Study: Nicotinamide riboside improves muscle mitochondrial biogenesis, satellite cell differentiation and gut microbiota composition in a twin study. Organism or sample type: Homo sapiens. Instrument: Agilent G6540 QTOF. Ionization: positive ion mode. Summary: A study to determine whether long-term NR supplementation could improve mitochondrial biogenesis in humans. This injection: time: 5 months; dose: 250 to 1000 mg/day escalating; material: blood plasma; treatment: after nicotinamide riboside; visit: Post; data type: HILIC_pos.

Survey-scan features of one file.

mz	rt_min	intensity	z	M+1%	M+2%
600.475	9.10	6.2e2	-	-	-
302.307	9.10	4.3e2	-	-	-
314.341	9.10	3.6e2	-	-	-
384.347	9.11	6.9e2	-	-	-
425.364	9.11	4.3e2	-	-	-
239.149	9.14	6.9e2	-	-	-
92.933	9.14	5.8e2	-	-	-
111.090	9.14	4.6e2	-	-	-
237.172	9.14	3.7e2	-	-	-
364.341	9.15	4.6e2	-	-	-
112.039	9.16	5.0e2	-	-	-
169.097	9.16	3.9e2	-	-	-
282.907	9.17	5.9e2	-	-	-
675.679	9.17	5.0e2	-	-	-
464.806	9.17	4.5e2	-	-	-
110.007	9.17	4.2e2	-	-	-
787.612	9.17	3.9e2	-	-	-
662.503	9.17	3.5e2	-	-	-
437.344	9.18	6.5e2	-	-	-
115.075	9.18	5.9e2	-	-	-
323.934	9.18	5.4e2	-	-	-
172.955	9.18	5.2e2	-	-	-
211.086	9.18	4.0e2	-	-	-
372.184	9.18	3.9e2	-	-	-
504.264	9.18	3.8e2	-	-	-
416.211	9.18	3.6e2	-	-	-
182.137	9.19	4.6e2	-	-	-
157.133	9.19	4.4e2	-	-	-
128.082	9.19	3.9e2	-	-	-
359.371	9.19	3.8e2	-	-	-
322.288	9.20	5.5e2	-	-	-
302.913	9.20	5.3e2	-	-	-
226.162	9.20	4.9e2	-	-	-
344.876	9.20	4.2e2	-	-	-
334.846	9.20	3.6e2	-	-	-
386.867	9.21	4.5e2	-	-	-
312.326	9.21	3.8e2	-	-	-
369.383	9.22	5.5e2	-	-	-
395.356	9.22	3.8e2	-	-	-
302.303	9.22	3.8e2	-	-	-
